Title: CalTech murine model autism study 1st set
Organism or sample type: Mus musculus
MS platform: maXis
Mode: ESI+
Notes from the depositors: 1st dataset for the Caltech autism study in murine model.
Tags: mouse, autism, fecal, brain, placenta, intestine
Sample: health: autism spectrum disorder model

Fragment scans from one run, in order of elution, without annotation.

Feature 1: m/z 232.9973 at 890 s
m/z 191.9706 rel 100
m/z 173.9597 rel 32
m/z 214.9818 rel 24
m/z 164.9827 rel 22
m/z 150.9662 rel 21
m/z 149.9617 rel 20
m/z 158.9378 rel 20
m/z 150.0094 rel 19
m/z 167.9492 rel 19
m/z 132.9557 rel 16
m/z 150.9360 rel 15
m/z 207.9872 rel 15
m/z 210.9875 rel 15
m/z 209.9804 rel 14

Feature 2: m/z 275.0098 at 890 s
m/z 191.9715 rel 100
m/z 132.9574 rel 69
m/z 214.9887 rel 49
m/z 233.9906 rel 41
m/z 209.9770 rel 37
m/z 173.9569 rel 29
m/z 142.9520 rel 21
m/z 150.9686 rel 17
m/z 252.0047 rel 16
m/z 192.9875 rel 12
m/z 172.9803 rel 11
m/z 198.0554 rel 11
m/z 225.0230 rel 11
m/z 171.9799 rel 10

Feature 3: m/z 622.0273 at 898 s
m/z 622.0203 rel 100
m/z 290.9264 rel 19
m/z 289.9514 rel 19
m/z 331.9459 rel 18
m/z 265.9460 rel 14
m/z 333.9575 rel 14
m/z 248.9134 rel 13
m/z 147.9567 rel 11
m/z 274.9362 rel 11
m/z 393.9776 rel 11
m/z 394.8142 rel 11
m/z 518.3726 rel 11
m/z 165.0210 rel 10
m/z 330.9363 rel 10

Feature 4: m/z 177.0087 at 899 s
m/z 98.9747 rel 100
m/z 116.9829 rel 53
m/z 150.9683 rel 46
m/z 132.9606 rel 25
m/z 159.0717 rel 15
m/z 161.0991 rel 14
m/z 172.9610 rel 14
m/z 92.9474 rel 13
m/z 175.1176 rel 13
m/z 92.8986 rel 13
m/z 156.9662 rel 12
m/z 84.9594 rel 12
m/z 160.0055 rel 11
m/z 90.9450 rel 11

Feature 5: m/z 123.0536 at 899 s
m/z 123.0549 rel 100
m/z 80.0480 rel 14
m/z 115.0514 rel 6
m/z 121.0354 rel 6
m/z 78.0343 rel 6
m/z 96.9948 rel 6
m/z 97.9902 rel 6
m/z 79.0163 rel 6
m/z 111.0305 rel 5
m/z 82.9889 rel 5

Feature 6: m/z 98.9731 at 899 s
m/z 98.9749 rel 100
m/z 87.0038 rel 13
m/z 88.0031 rel 8
m/z 90.9467 rel 6
m/z 97.0628 rel 6
m/z 81.0462 rel 4
m/z 96.0114 rel 3
m/z 80.9725 rel 2

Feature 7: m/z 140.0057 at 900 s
m/z 98.9747 rel 100
m/z 116.9856 rel 63
m/z 97.9680 rel 18
m/z 78.9836 rel 10
m/z 96.9936 rel 9
m/z 83.0593 rel 9
m/z 103.9436 rel 7
m/z 137.9514 rel 6
m/z 96.9732 rel 6
m/z 119.9381 rel 5
m/z 95.9598 rel 5
m/z 113.9564 rel 5
m/z 119.9612 rel 5
m/z 126.9753 rel 5

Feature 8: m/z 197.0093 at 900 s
m/z 155.9732 rel 100
m/z 173.9843 rel 82
m/z 132.9569 rel 26
m/z 111.9831 rel 20
m/z 98.9744 rel 19
m/z 150.9675 rel 17
m/z 157.9754 rel 17
m/z 175.9846 rel 11
m/z 129.9937 rel 9
m/z 153.9771 rel 9
m/z 116.9832 rel 8
m/z 90.9485 rel 7
m/z 142.9531 rel 7
m/z 174.9870 rel 7

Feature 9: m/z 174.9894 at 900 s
m/z 132.9579 rel 100
m/z 150.9678 rel 61
m/z 155.9740 rel 51
m/z 98.9752 rel 39
m/z 111.9837 rel 26
m/z 142.9535 rel 19
m/z 116.9835 rel 17
m/z 173.0785 rel 15
m/z 149.9551 rel 15
m/z 90.9460 rel 13
m/z 131.9309 rel 9
m/z 133.9625 rel 9
m/z 90.9014 rel 8
m/z 126.9711 rel 7

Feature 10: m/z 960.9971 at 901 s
m/z 957.9852 rel 100
m/z 922.0200 rel 88
m/z 789.9892 rel 42
m/z 825.9738 rel 33
m/z 713.9534 rel 25
m/z 601.9563 rel 23
m/z 677.9841 rel 22
m/z 559.9238 rel 19
m/z 959.0052 rel 17
m/z 95.0052 rel 15
m/z 941.4938 rel 14
m/z 569.2540 rel 14
m/z 924.0802 rel 14
m/z 414.9689 rel 13
